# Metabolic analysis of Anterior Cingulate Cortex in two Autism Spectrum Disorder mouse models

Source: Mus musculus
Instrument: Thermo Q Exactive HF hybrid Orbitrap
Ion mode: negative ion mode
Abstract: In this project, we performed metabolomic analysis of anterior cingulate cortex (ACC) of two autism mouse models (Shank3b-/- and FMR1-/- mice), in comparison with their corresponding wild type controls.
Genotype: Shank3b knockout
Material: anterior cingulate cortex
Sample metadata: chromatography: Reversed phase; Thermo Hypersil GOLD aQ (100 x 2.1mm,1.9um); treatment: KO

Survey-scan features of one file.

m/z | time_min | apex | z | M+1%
772.436 | 16.03 | 1.0e5 | - | -
336.328 | 16.06 | 1.1e6 | 1 | 20
688.406 | 16.06 | 3.0e5 | - | -
908.607 | 16.06 | 3.0e5 | 1 | 66
396.349 | 16.06 | 1.2e5 | - | -
465.307 | 16.08 | 3.8e5 | 1 | 31
888.626 | 16.08 | 3.8e5 | 1 | 52
896.643 | 16.08 | 1.8e5 | 1 | 60
473.207 | 16.08 | 1.2e5 | - | -
647.365 | 16.08 | 1.2e5 | - | -
789.551 | 16.08 | 1.1e5 | - | -
413.186 | 16.09 | 1.2e6 | 1 | 27
661.360 | 16.09 | 1.9e5 | - | -
771.932 | 16.09 | 1.3e5 | 1 | 44
671.388 | 16.09 | 1.2e5 | - | -
801.945 | 16.09 | 1.1e5 | 2 | 111
674.516 | 16.09 | 1.1e5 | - | -
182.979 | 16.11 | 1.8e5 | - | -
115.944 | 16.13 | 1.5e5 | - | -
663.358 | 16.14 | 1.1e5 | - | -
662.362 | 16.14 | 1.1e5 | - | -
115.898 | 16.16 | 1.6e5 | - | -
427.202 | 16.17 | 9.9e5 | 1 | 28
757.335 | 16.17 | 4.2e5 | 1 | 75
916.594 | 16.17 | 1.8e5 | - | -
665.395 | 16.17 | 1.7e5 | 1 | 62
723.418 | 16.17 | 1.4e5 | 1 | 56
591.414 | 16.17 | 1.4e5 | 1 | 44
739.396 | 16.17 | 1.2e5 | 1 | 66
714.382 | 16.17 | 1.1e5 | 1 | 52
605.429 | 16.19 | 5.9e5 | 1 | 46
699.366 | 16.19 | 5.7e5 | 1 | 55
487.169 | 16.19 | 5.6e5 | - | -
699.420 | 16.19 | 5.0e5 | 1 | 54
593.411 | 16.19 | 3.7e5 | 1 | 51
379.216 | 16.19 | 2.7e5 | - | -
900.598 | 16.19 | 2.6e5 | - | -
653.414 | 16.19 | 2.4e5 | - | -
697.423 | 16.19 | 2.2e5 | 1 | 61
911.562 | 16.19 | 2.1e5 | - | -
167.019 | 16.19 | 1.9e5 | - | -
728.527 | 16.19 | 1.5e5 | - | -
323.189 | 16.19 | 1.4e5 | - | -
415.182 | 16.19 | 1.4e5 | - | -
865.614 | 16.19 | 1.2e5 | - | -
725.308 | 16.19 | 1.1e5 | 1 | 67
392.235 | 16.19 | 1.1e5 | - | -
215.005 | 16.19 | 1.1e5 | - | -
833.641 | 16.19 | 1.1e5 | - | -
457.235 | 16.19 | 1.0e5 | - | -
804.579 | 16.21 | 8.2e5 | 1 | 48
778.579 | 16.21 | 8.0e5 | 1 | 52
744.557 | 16.21 | 5.4e5 | 1 | 46
794.549 | 16.21 | 5.2e5 | - | -
758.573 | 16.21 | 4.7e5 | 1 | 45
204.648 | 16.21 | 3.8e5 | 2 | 13
911.617 | 16.21 | 3.4e5 | 1 | 73
181.035 | 16.21 | 2.7e5 | - | -
891.528 | 16.21 | 2.2e5 | 1 | 38
796.549 | 16.21 | 2.0e5 | 1 | 40
675.490 | 16.21 | 2.0e5 | - | -
818.170 | 16.21 | 1.9e5 | 3 | 100
325.312 | 16.21 | 1.9e5 | - | -
204.899 | 16.21 | 1.9e5 | - | -
732.496 | 16.21 | 1.7e5 | - | -
773.619 | 16.21 | 1.7e5 | - | -
204.654 | 16.21 | 1.5e5 | - | -
933.590 | 16.21 | 1.4e5 | - | -
635.458 | 16.21 | 1.2e5 | - | -
610.401 | 16.21 | 1.1e5 | - | -
819.038 | 16.21 | 1.1e5 | - | -
868.574 | 16.21 | 1.0e5 | 1 | 63
561.421 | 16.22 | 3.3e5 | 1 | 48
874.472 | 16.22 | 1.7e5 | 1 | 65
838.643 | 16.22 | 1.2e5 | - | -
851.596 | 16.24 | 6.4e5 | 1 | 70
699.499 | 16.24 | 6.3e5 | 1 | 53
989.541 | 16.24 | 2.0e5 | - | -
488.170 | 16.24 | 1.9e5 | - | -
713.379 | 16.24 | 1.8e5 | - | -
501.184 | 16.24 | 1.8e5 | - | -
274.972 | 16.24 | 1.7e5 | - | -
701.366 | 16.24 | 1.5e5 | 1 | 45
654.415 | 16.24 | 1.3e5 | 1 | 46
991.542 | 16.24 | 1.2e5 | - | -
971.583 | 16.24 | 1.2e5 | - | -
771.351 | 16.24 | 1.1e5 | 1 | 58
338.208 | 16.24 | 1.1e5 | - | -
619.445 | 16.24 | 1.1e5 | - | -
750.547 | 16.26 | 9.4e5 | 1 | 53
795.552 | 16.26 | 2.6e5 | - | -
604.431 | 16.26 | 1.5e5 | - | -
901.600 | 16.26 | 1.5e5 | - | -
771.484 | 16.26 | 1.2e5 | - | -
759.388 | 16.26 | 1.1e5 | - | -
862.620 | 16.27 | 7.0e5 | 1 | 50
890.526 | 16.27 | 3.7e5 | - | -
932.588 | 16.27 | 3.0e5 | - | -
701.511 | 16.27 | 3.0e5 | 1 | 36
824.664 | 16.27 | 2.9e5 | 1 | 58
856.610 | 16.27 | 1.6e5 | - | -
884.683 | 16.27 | 1.4e5 | 1 | 41
621.443 | 16.27 | 1.4e5 | 1 | 51
913.619 | 16.27 | 1.4e5 | - | -
856.568 | 16.27 | 1.1e5 | - | -
917.595 | 16.27 | 1.1e5 | - | -
832.326 | 16.29 | 3.3e5 | 1 | 35
312.292 | 16.29 | 3.2e5 | - | -
232.005 | 16.29 | 1.5e5 | - | -
832.610 | 16.29 | 1.1e5 | - | -
788.548 | 16.30 | 2.3e5 | - | -
755.487 | 16.30 | 1.8e5 | - | -
983.548 | 16.31 | 1.8e5 | 1 | 77
854.596 | 16.32 | 1.9e5 | - | -
351.327 | 16.32 | 1.7e5 | - | -
822.575 | 16.32 | 1.3e5 | - | -
884.604 | 16.34 | 5.4e5 | - | -
183.030 | 16.36 | 1.4e5 | - | -
435.134 | 16.36 | 1.2e5 | - | -
738.510 | 16.37 | 9.6e5 | 1 | 48
313.079 | 16.37 | 1.1e5 | - | -
700.531 | 16.39 | 1.1e6 | 1 | 36
788.524 | 16.39 | 8.3e5 | 1 | 57
108.997 | 16.39 | 4.6e5 | - | -
840.578 | 16.39 | 2.0e5 | - | -
622.543 | 16.42 | 1.3e6 | 1 | 39
865.506 | 16.42 | 1.2e6 | 1 | 50
728.563 | 16.42 | 9.1e5 | 1 | 44
562.522 | 16.42 | 8.8e5 | 1 | 40
885.608 | 16.42 | 3.0e5 | 1 | 42
694.474 | 16.42 | 1.4e5 | - | -
598.499 | 16.42 | 1.2e5 | - | -
588.519 | 16.42 | 1.0e5 | - | -
115.923 | 16.43 | 1.8e5 | - | -
838.564 | 16.47 | 2.4e5 | 1 | 49
931.497 | 16.47 | 1.2e5 | 2 | 94
649.555 | 16.48 | 3.9e5 | 1 | 48
216.854 | 16.48 | 1.9e5 | - | -
826.680 | 16.48 | 1.6e5 | 1 | 56
990.543 | 16.48 | 1.6e5 | - | -
742.586 | 16.48 | 1.1e5 | - | -
841.505 | 16.50 | 2.9e5 | 1 | 54
115.899 | 16.50 | 1.0e5 | - | -
339.328 | 16.51 | 6.5e5 | 1 | 25
118.925 | 16.51 | 4.5e5 | - | -
764.549 | 16.51 | 1.2e5 | - | -
776.563 | 16.53 | 5.1e5 | 1 | 54
768.558 | 16.53 | 1.8e5 | 1 | 48
701.509 | 16.53 | 1.1e5 | - | -
788.549 | 16.54 | 4.2e5 | 1 | 49
860.605 | 16.54 | 3.4e5 | 1 | 52
885.553 | 16.56 | 4.5e5 | 1 | 58
880.574 | 16.56 | 3.5e5 | 1 | 60
544.511 | 16.56 | 1.2e5 | - | -
764.523 | 16.61 | 8.9e5 | 1 | 46
163.841 | 16.61 | 2.1e5 | - | -
836.539 | 16.62 | 2.9e5 | - | -
702.547 | 16.62 | 1.3e5 | 1 | 40
268.014 | 16.62 | 1.1e5 | - | -
365.343 | 16.63 | 4.1e5 | 1 | 24
1092.492 | 16.64 | 2.9e5 | 1 | 31
165.838 | 16.65 | 2.1e5 | - | -
916.474 | 16.66 | 6.1e5 | 2 | 99
1091.490 | 16.66 | 4.6e5 | 2 | 94
1063.532 | 16.66 | 2.2e5 | 1 | 35
1064.034 | 16.66 | 1.4e5 | - | -
708.352 | 16.66 | 1.4e5 | 3 | 88
951.472 | 16.66 | 1.2e5 | - | -
872.642 | 16.68 | 1.2e5 | - | -
835.535 | 16.69 | 7.5e5 | - | -
1090.988 | 16.69 | 2.9e5 | - | -
1092.993 | 16.69 | 1.6e5 | - | -
917.481 | 16.70 | 9.2e5 | 2 | 75
1063.030 | 16.70 | 2.0e5 | - | -
832.573 | 16.70 | 1.4e5 | - | -
675.570 | 16.70 | 1.3e5 | 1 | 46
726.547 | 16.72 | 4.0e5 | 1 | 49
787.600 | 16.72 | 1.5e5 | 1 | 51
790.564 | 16.74 | 4.6e5 | 1 | 49
868.688 | 16.74 | 1.1e5 | 1 | 62
890.595 | 16.75 | 2.1e5 | 1 | 67
840.579 | 16.80 | 4.4e5 | 1 | 53
262.032 | 16.81 | 1.7e5 | - | -
251.986 | 16.85 | 1.3e5 | - | -
218.093 | 16.87 | 1.2e5 | - | -
236.043 | 16.90 | 1.5e5 | - | -
205.087 | 16.91 | 1.3e6 | - | -
203.095 | 16.92 | 2.6e5 | - | -
261.966 | 16.92 | 1.2e5 | - | -
218.973 | 16.92 | 1.2e5 | - | -
262.026 | 16.93 | 1.9e5 | - | -
218.967 | 16.93 | 1.3e5 | - | -
261.958 | 16.94 | 1.3e5 | - | -
217.970 | 16.94 | 1.1e5 | - | -
